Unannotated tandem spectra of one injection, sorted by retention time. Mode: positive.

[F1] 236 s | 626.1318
DOMINANT (20-100%): 623.8801 / 617.8399 / 547.9192 / 528.0240 / 496.9481 / 438.2440 / 428.8412 / 418.0497 / 403.8564 / 391.8835 / 382.8662 / 374.2311 / 297.0685 / 247.1682 / 177.1072 / 175.1112 / 144.0766 / 137.0288.

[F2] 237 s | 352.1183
DOMINANT (20-100%): 281.2009 / 254.2002 / 188.1436 / 175.1222 / 163.1218 / 161.1114 / 159.0987 / 148.1143 / 146.0951 / 144.0695 / 134.0957 / 132.0772 / 122.0900 / 120.0807 / 119.0851 / 118.0666 / 117.0698 / 117.0539.

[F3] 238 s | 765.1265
DOMINANT (20-100%): 416.1574 / 415.1577 / 414.1574 / 202.1541 / 175.1234. INTERMEDIATE (5-20%): 443.1567 / 414.9702 / 375.2399 / 345.2675 / 345.1329 / 279.1852 / 256.0512 / 254.0639 / 240.0481 / 151.9815 / 147.8220 / 131.0814 / 128.8804.

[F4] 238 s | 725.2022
DOMINANT (20-100%): 655.2442 / 642.9076 / 586.6605 / 552.1426 / 542.8568 / 524.4575 / 521.2945 / 492.7943 / 457.3036 / 454.4946 / 423.0530 / 375.2153 / 374.2192 / 372.7919 / 353.1709 / 340.8954 / 338.0901 / 248.8540.

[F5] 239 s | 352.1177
DOMINANT (20-100%): 281.2002 / 175.1215 / 163.1219 / 161.1096 / 148.1125 / 140.9611 / 120.0804 / 119.0828 / 118.0657 / 103.0555. INTERMEDIATE (5-20%): 345.1122 / 281.2342 / 221.0766 / 204.1835 / 202.1617 / 192.0218 / 186.0566 / 164.1323.

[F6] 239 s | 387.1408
DOMINANT (20-100%): 206.1334 / 205.1295 / 178.1217. INTERMEDIATE (5-20%): 331.9192 / 327.2102 / 278.0757 / 239.0901 / 236.8733 / 205.0775 / 202.8916 / 199.9202 / 196.1420 / 185.9697 / 179.1275 / 167.1111 / 166.8025 / 165.8579 / 131.0085.

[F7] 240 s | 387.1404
DOMINANT (20-100%): 385.2216 / 361.2011 / 350.8820 / 330.3910 / 326.3050 / 300.8984 / 271.1466 / 252.1270 / 223.1382 / 205.1343 / 204.1410 / 193.9379 / 178.1184 / 150.0640 / 135.0000. INTERMEDIATE (5-20%): 364.7356 / 305.2329 / 208.8571.

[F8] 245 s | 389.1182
DOMINANT (20-100%): 387.2358 / 374.2730 / 361.2735 / 320.8952 / 319.0191 / 306.1411 / 257.0587 / 234.9445 / 234.8866 / 222.1255 / 219.0484 / 202.1722 / 182.0659 / 150.0470 / 112.9522. INTERMEDIATE (5-20%): 243.9928 / 171.0604.

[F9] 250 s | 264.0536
DOMINANT (20-100%): 253.0824 / 250.0834 / 244.0458 / 220.0984 / 216.0250 / 203.0562 / 201.9036 / 195.9218 / 195.0650 / 183.0529 / 180.0848 / 177.0416 / 154.9749 / 144.0458 / 138.9857 / 134.9631 / 125.0970 / 121.0631.

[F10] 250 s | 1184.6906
DOMINANT (20-100%): 1034.5624 / 980.2972 / 941.7863 / 936.6688 / 929.5132 / 927.5170 / 894.3014 / 739.8026 / 729.6014 / 705.2032 / 669.9325 / 665.8948 / 654.7253 / 355.1713 / 265.1112 / 264.0977 / 187.0544 / 120.0360.

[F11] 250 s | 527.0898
DOMINANT (20-100%): 525.2559 / 467.2444 / 451.4875 / 382.1537 / 368.7913 / 326.9202 / 298.0571 / 257.1083 / 237.1064 / 237.0275 / 232.9264 / 222.0989 / 221.0975 / 220.0949 / 205.0748 / 203.0477 / 193.0853 / 151.8884.

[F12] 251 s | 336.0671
DOMINANT (20-100%): 319.0761 / 261.0888 / 250.1026 / 243.0643 / 219.0720 / 218.0824 / 207.0834 / 206.1136 / 201.0808 / 200.0836 / 197.1022 / 191.0634 / 179.1159 / 174.0934 / 164.0582 / 163.0573 / 162.0465 / 144.0379.

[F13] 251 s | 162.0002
DOMINANT (20-100%): 145.0501 / 144.0453 / 116.0507. INTERMEDIATE (5-20%): 146.0947 / 143.9616 / 134.0552 / 130.0695 / 129.0501 / 128.9371 / 126.9650 / 121.0456 / 120.0426 / 117.0551 / 109.0294 / 107.9059 / 106.0348.

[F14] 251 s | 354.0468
DOMINANT (20-100%): 202.0564 / 193.1185 / 184.0368 / 172.0172. INTERMEDIATE (5-20%): 287.1295 / 281.0577 / 268.0782 / 224.0937 / 218.0041 / 194.1266 / 186.0405 / 185.0456 / 181.0952 / 135.1222. MINOR (0-5%): 308.7971 / 290.2643 / 157.1754.

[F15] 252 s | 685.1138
DOMINANT (20-100%): 354.1670. INTERMEDIATE (5-20%): 374.8935 / 355.1740 / 352.1152 / 238.2326 / 214.9382 / 184.0366. MINOR (0-5%): 641.3148 / 376.8726 / 338.9731 / 337.1799 / 277.1078 / 196.9850 / 193.1102 / 185.0537 / 169.9716 / 135.1158 / 134.0721.

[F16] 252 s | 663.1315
DOMINANT (20-100%): 163.0616 / 162.0543. INTERMEDIATE (5-20%): 517.2497 / 495.2679 / 459.2086 / 355.8770 / 354.1707 / 347.1381 / 332.1900 / 304.1249 / 280.0143 / 273.7321 / 272.9951 / 248.9674 / 152.0627 / 144.0499 / 135.1132 / 98.9039.

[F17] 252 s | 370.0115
DOMINANT (20-100%): 368.2068 / 227.9355 / 216.9240 / 214.1511 / 205.0151.

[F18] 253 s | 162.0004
DOMINANT (20-100%): 144.0447 / 116.0499. INTERMEDIATE (5-20%): 146.0490 / 145.0562 / 142.0409 / 136.9007 / 134.0560 / 126.0360 / 120.0455 / 117.8935 / 117.0574 / 110.9665 / 101.0091. MINOR (0-5%): 159.0951 / 150.1519 / 145.9793 / 144.1741 / 121.0434.

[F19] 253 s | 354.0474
DOMINANT (20-100%): 184.0369 / 119.0699. INTERMEDIATE (5-20%): 345.1903 / 254.0427 / 240.9250 / 240.0299 / 236.9165 / 227.0950 / 200.0006 / 198.1319 / 193.1140 / 185.0387 / 183.9129 / 181.9156 / 159.8767 / 156.0422 / 129.8880 / 116.0574.

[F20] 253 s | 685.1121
DOMINANT (20-100%): 355.1687 / 354.1667 / 184.0378. INTERMEDIATE (5-20%): 433.4945 / 356.1824 / 193.1176. MINOR (0-5%): 590.1179 / 476.5789 / 412.8450 / 353.1104 / 317.9360 / 293.9140 / 271.1337 / 250.9750 / 197.1302 / 194.1405 / 175.0322 / 159.8013.

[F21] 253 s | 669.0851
DOMINANT (20-100%): 355.1674 / 354.1664 / 184.0367. INTERMEDIATE (5-20%): 413.1483 / 355.9558 / 355.0589 / 348.8496 / 340.2200 / 339.1306 / 338.1344 / 330.1381 / 250.9498 / 214.7719 / 182.9425 / 163.0525 / 154.9254 / 138.9951. MINOR (0-5%): 162.0573.

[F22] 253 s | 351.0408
DOMINANT (20-100%): 259.0667 / 240.0330 / 236.0180 / 219.0252 / 218.0116 / 209.8680 / 208.0411 / 200.0004 / 193.1351 / 190.0305 / 184.0382 / 181.0241 / 163.0622 / 162.0533 / 141.0180 / 127.8456 / 107.0785 / 95.0916.

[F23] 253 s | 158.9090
DOMINANT (20-100%): 155.1336 / 144.0435 / 131.0519 / 129.1383 / 120.0439 / 116.0523. INTERMEDIATE (5-20%): 119.0177.

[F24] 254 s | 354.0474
DOMINANT (20-100%): 184.0374. INTERMEDIATE (5-20%): 318.1241 / 288.0442 / 278.1259 / 236.0259 / 234.9203 / 232.9265 / 218.0120 / 202.0553 / 201.0000 / 199.0344 / 193.1490 / 193.1188 / 185.0392 / 162.0528 / 135.1134. MINOR (0-5%): 336.1574 / 216.7804.

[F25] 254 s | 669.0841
DOMINANT (20-100%): 355.1700 / 354.1670 / 184.0360. INTERMEDIATE (5-20%): 185.0412. MINOR (0-5%): 514.2530 / 463.2607 / 425.2219 / 353.8412 / 339.1435 / 298.7276 / 224.0252 / 223.0521 / 202.0451 / 197.9863 / 193.1241 / 166.1428 / 134.0514 / 128.0369.

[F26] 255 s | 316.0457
DOMINANT (20-100%): 300.1185 / 288.1237 / 282.1133 / 272.1595 / 272.1299 / 270.1442 / 256.1336 / 255.1256 / 252.0924 / 241.1147 / 238.1114 / 224.1107 / 190.0854 / 176.0795 / 174.0712 / 165.0932 / 160.0882 / 158.0738.

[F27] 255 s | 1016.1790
DOMINANT (20-100%): 355.1709 / 354.1657. INTERMEDIATE (5-20%): 873.2034 / 628.0977 / 623.0253 / 600.7830 / 526.0272 / 480.0569 / 356.1728 / 355.2127 / 354.0220 / 352.9096 / 317.0530 / 301.1991 / 247.7881 / 225.0213 / 202.9315 / 185.0429.

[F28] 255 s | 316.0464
DOMINANT (20-100%): 314.1383 / 301.1317 / 300.1210 / 287.1180 / 284.1268 / 270.1436 / 270.1144 / 256.1334 / 254.1163 / 243.1169 / 226.1240 / 189.0864 / 174.0665 / 165.0901 / 158.0716 / 145.0678. INTERMEDIATE (5-20%): 272.1263 / 191.1076.

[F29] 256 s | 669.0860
DOMINANT (20-100%): 354.1695 / 184.0356. INTERMEDIATE (5-20%): 609.2325 / 563.7836 / 476.8050 / 436.7869 / 434.1205 / 355.1747 / 354.0509 / 311.1133 / 310.8185 / 295.0788 / 281.7455 / 203.0478 / 203.0025 / 193.1158 / 185.0483 / 106.8973.

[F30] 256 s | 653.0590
DOMINANT (20-100%): 340.1513 / 339.1436 / 338.1360 / 337.1014. INTERMEDIATE (5-20%): 594.8511 / 541.7916 / 528.7834 / 396.9150 / 374.7664 / 355.1678 / 344.6507 / 342.2606 / 338.0723 / 336.1830 / 316.3447 / 308.0806 / 226.7412 / 223.0373.

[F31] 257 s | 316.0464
DOMINANT (20-100%): 301.1249 / 300.1245 / 286.1062 / 272.1615 / 272.1250 / 271.1519 / 270.1477 / 268.0935 / 258.1312 / 256.1313 / 254.1205 / 242.1196 / 241.1030 / 240.1017 / 198.0891 / 189.0898 / 174.0652 / 158.0706.

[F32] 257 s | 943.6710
DOMINANT (20-100%): 897.9592 / 752.1035 / 729.7946 / 587.9149 / 584.1279 / 573.0740 / 551.7361 / 501.1492 / 472.8234 / 458.9865 / 417.0448 / 365.0968 / 354.1180 / 338.1354 / 333.0190 / 243.7411 / 231.0953 / 175.0505.

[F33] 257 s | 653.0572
DOMINANT (20-100%): 339.1395 / 338.1369. INTERMEDIATE (5-20%): 616.4648 / 524.0476 / 428.1363 / 409.0481 / 354.1742 / 341.2632 / 338.1942 / 337.1048 / 336.1681 / 329.1152 / 276.8625 / 266.0030 / 236.9409 / 164.9135 / 149.0272 / 133.9084.

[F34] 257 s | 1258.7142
DOMINANT (20-100%): 339.1391 / 338.1337. INTERMEDIATE (5-20%): 891.7614 / 735.0408 / 725.6873 / 653.2643 / 431.8341 / 427.1033 / 357.1431 / 356.1501 / 340.1411 / 323.1417 / 312.2163 / 257.8667 / 237.9284 / 222.2323 / 172.8769 / 109.8643.

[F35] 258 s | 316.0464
DOMINANT (20-100%): 314.1367 / 301.1316 / 300.1226 / 286.1049 / 272.1594 / 270.1487 / 256.1323 / 254.1169 / 226.1209 / 189.0912 / 174.0659 / 158.0716. INTERMEDIATE (5-20%): 283.1100 / 272.1236 / 270.1170 / 257.1388 / 241.1037 / 240.1025.

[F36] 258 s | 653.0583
DOMINANT (20-100%): 339.1449 / 338.1359 / 337.1089. INTERMEDIATE (5-20%): 514.7582 / 494.9575 / 483.1357 / 479.1542 / 391.1624 / 341.2632 / 310.0958 / 296.9516 / 284.2933 / 281.9221 / 257.8667 / 243.0952 / 239.8510 / 232.8808 / 134.9954.

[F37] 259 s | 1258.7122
DOMINANT (20-100%): 339.1411 / 338.1368. INTERMEDIATE (5-20%): 943.9800 / 866.8215 / 847.1000 / 404.0520 / 357.1657 / 354.1105 / 340.1432 / 336.1132 / 297.3221 / 287.0517 / 276.0683 / 272.1176 / 247.2336 / 222.2323 / 216.0805 / 198.7654.

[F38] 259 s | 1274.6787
DOMINANT (20-100%): 1126.0718 / 1099.6210 / 1061.1046 / 1015.8142 / 958.1398 / 901.1887 / 801.8828 / 781.8832 / 732.9918 / 687.7076 / 356.1248 / 356.1110 / 355.1132 / 354.1101 / 343.0524 / 339.1259 / 338.1269 / 308.9543.

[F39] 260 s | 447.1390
DOMINANT (20-100%): 422.1082 / 420.8660 / 404.6844 / 385.1436 / 348.2364 / 313.9666 / 281.1543 / 277.8801 / 273.1297 / 270.1464 / 245.0355 / 243.0891 / 242.9246 / 221.0679 / 219.7467 / 170.0960 / 151.0066 / 128.9799.

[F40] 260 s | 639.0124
DOMINANT (20-100%): 338.1288 / 329.1143 / 328.1211 / 313.1289 / 312.1223 / 297.0977 / 284.1021. INTERMEDIATE (5-20%): 458.7904 / 418.1308 / 410.8575 / 339.1524 / 298.0948 / 296.0888 / 267.0298 / 255.0968 / 248.0762 / 238.0819 / 107.9720.

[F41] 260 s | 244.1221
DOMINANT (20-100%): 215.0432 / 212.7610 / 203.0760 / 202.1072 / 197.0323 / 194.0211 / 186.1246 / 183.0717 / 183.0286 / 176.0737 / 173.1178 / 172.1151 / 158.1024 / 138.9857 / 134.9561 / 120.0404 / 95.0508. INTERMEDIATE (5-20%): 173.8780.

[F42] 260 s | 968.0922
DOMINANT (20-100%): 895.6468 / 783.3699 / 777.4041 / 757.3416 / 719.7483 / 669.5048 / 576.9349 / 534.1329 / 480.7108 / 473.0701 / 440.8807 / 412.9418 / 354.0993 / 339.1366 / 338.1333 / 322.8413 / 297.1643 / 279.2820.

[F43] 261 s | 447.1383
DOMINANT (20-100%): 445.3297 / 383.2824 / 369.7509 / 348.1099 / 339.2181 / 321.1126 / 315.8524 / 291.1088 / 279.0789 / 271.1006 / 256.9246 / 159.0748 / 156.9507. INTERMEDIATE (5-20%): 403.1241 / 307.1516.

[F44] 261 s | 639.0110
DOMINANT (20-100%): 516.8915 / 379.8457 / 338.1402 / 328.1215 / 314.3191 / 313.1275 / 312.1219 / 270.1609 / 121.0630. INTERMEDIATE (5-20%): 543.8774 / 446.8682 / 411.1478 / 406.7768 / 366.8404 / 314.1357 / 297.0959 / 267.0881 / 107.9699.

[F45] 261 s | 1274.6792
DOMINANT (20-100%): 886.6273 / 757.3028 / 733.3633 / 685.9651 / 567.0577 / 355.1104 / 354.1096 / 353.7209 / 338.1385 / 336.1132 / 250.1682. INTERMEDIATE (5-20%): 1147.6725 / 985.0566 / 954.6494 / 896.8080 / 745.8610 / 340.1352 / 339.1302.

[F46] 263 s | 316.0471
DOMINANT (20-100%): 301.1276 / 300.1230 / 272.1629 / 272.1270 / 270.1465 / 270.1142 / 257.1349 / 256.1325 / 255.1253 / 254.1165 / 242.1167 / 228.1035 / 190.0869 / 189.0901 / 174.0689 / 158.0706. INTERMEDIATE (5-20%): 282.1123 / 192.1008.

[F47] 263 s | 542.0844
DOMINANT (20-100%): 338.1326 / 227.1269. INTERMEDIATE (5-20%): 539.3843 / 492.6970 / 462.9944 / 458.7985 / 413.9005 / 368.8787 / 356.1469 / 340.1361 / 324.8790 / 262.8989 / 249.0487 / 237.0694 / 231.0739 / 228.1285 / 177.9483 / 166.9438.

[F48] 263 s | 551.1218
DOMINANT (20-100%): 549.2888 / 548.3282 / 475.7661 / 457.0949 / 413.1279 / 401.9301 / 343.9632 / 338.1442 / 320.9877 / 248.7535 / 239.0931 / 238.9085 / 236.1629 / 213.2459 / 212.1719 / 211.0775 / 155.1011 / 107.9678.

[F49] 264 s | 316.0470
DOMINANT (20-100%): 314.1403 / 301.1288 / 300.1241 / 298.1428 / 272.1645 / 272.1282 / 270.1474 / 256.1308 / 254.1145 / 242.1181 / 189.0912 / 174.0681. INTERMEDIATE (5-20%): 271.1212 / 270.1118 / 241.1118 / 240.1359 / 240.1010 / 158.0717.

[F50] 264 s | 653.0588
DOMINANT (20-100%): 338.1363. INTERMEDIATE (5-20%): 356.1499 / 339.1422. MINOR (0-5%): 451.8220 / 435.0791 / 423.1274 / 374.1619 / 367.8633 / 340.1411 / 339.3122 / 338.0211 / 330.1021 / 307.1312 / 297.9645 / 222.8323 / 216.8743 / 175.0282 / 160.1059.

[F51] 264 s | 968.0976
DOMINANT (20-100%): 338.1351. INTERMEDIATE (5-20%): 805.8563 / 645.7277 / 552.9061 / 423.1192 / 419.8626 / 414.8939 / 357.1517 / 356.1681 / 356.1438 / 356.1122 / 340.1358 / 339.1413 / 323.1349 / 272.0456 / 260.9314 / 228.1941 / 216.9974.

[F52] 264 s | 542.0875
DOMINANT (20-100%): 395.4691 / 261.0665 / 227.1258 / 220.0926. INTERMEDIATE (5-20%): 507.9898 / 421.0298 / 407.4887 / 402.9850 / 386.9702 / 386.4692 / 356.1539 / 338.1350 / 332.2063 / 328.8773 / 231.0679 / 228.1292 / 170.0625 / 100.8652.

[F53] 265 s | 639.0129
DOMINANT (20-100%): 636.0287 / 586.7531 / 570.8470 / 537.1828 / 354.1633 / 342.8022 / 335.0637 / 330.1165 / 314.1327 / 313.1238 / 312.1234 / 298.1466 / 297.0994 / 296.9073 / 287.0588 / 280.9478 / 268.0946 / 246.9398.

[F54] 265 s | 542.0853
DOMINANT (20-100%): 520.7589 / 502.2549 / 477.1090 / 395.4847 / 374.8972 / 338.1197 / 307.0194 / 300.0498 / 279.2122 / 265.9868 / 253.9919 / 250.9150 / 239.0995 / 229.1360 / 228.1368 / 227.1278 / 225.0361 / 213.0312.

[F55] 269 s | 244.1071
DOMINANT (20-100%): 224.9552 / 214.1683 / 186.1163 / 164.0685 / 163.1470 / 163.1165 / 143.0863 / 130.0648 / 125.0969 / 121.1011 / 114.0909 / 107.0845 / 97.1029.

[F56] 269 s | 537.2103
DOMINANT (20-100%): 433.9333 / 399.2056 / 395.1558 / 365.9222 / 331.1944 / 320.9022 / 313.9734 / 313.1346 / 310.8355 / 304.1383 / 302.9039 / 300.1702 / 289.0918 / 233.0204 / 227.1219 / 225.0359 / 185.0670 / 183.8371.

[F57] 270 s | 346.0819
DOMINANT (20-100%): 176.0681. INTERMEDIATE (5-20%): 298.3112 / 297.2396 / 278.9261 / 178.0732 / 177.0786 / 148.9810 / 135.1110 / 135.0670 / 134.9260 / 134.0585 / 116.0465. MINOR (0-5%): 301.0537.

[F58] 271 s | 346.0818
DOMINANT (20-100%): 268.8867 / 250.0896 / 245.1196 / 222.0039 / 176.0725 / 137.0310.

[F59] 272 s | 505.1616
DOMINANT (20-100%): 483.2487 / 474.3169 / 467.1918 / 393.8549 / 387.9995 / 363.3073 / 344.8679 / 303.1427 / 299.9631 / 284.0446 / 267.9472 / 258.9861 / 213.9323 / 207.0228 / 199.1047 / 197.9298 / 155.0118 / 125.0567.

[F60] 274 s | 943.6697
DOMINANT (20-100%): 873.2015 / 797.7615 / 719.4216 / 694.5872 / 671.6840 / 670.9930 / 669.9417 / 553.9864 / 534.8177 / 529.6934 / 450.8357 / 432.8391 / 388.4231 / 365.1153 / 325.9882 / 268.0125 / 147.0003 / 96.9852.

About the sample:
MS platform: maXis
Preparation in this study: Compounds diluted from 10 mM DMSO stock into methanol to 10 µM; Kinetex C18 column, 7 min water-acetonitrile gradient with 0.1% formic acid, Bruker maXis qTOF, positive ESI, data-dependent MS/MS.
Extract: methanol
Method: Bruker maXis qTOF, C18, positive ESI, data-dependent MS/MS
Material: N-methyl-metacryloyl-lupinine
Run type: standard
Title: Pretwick Phytochemical Library (NIH)
Accession: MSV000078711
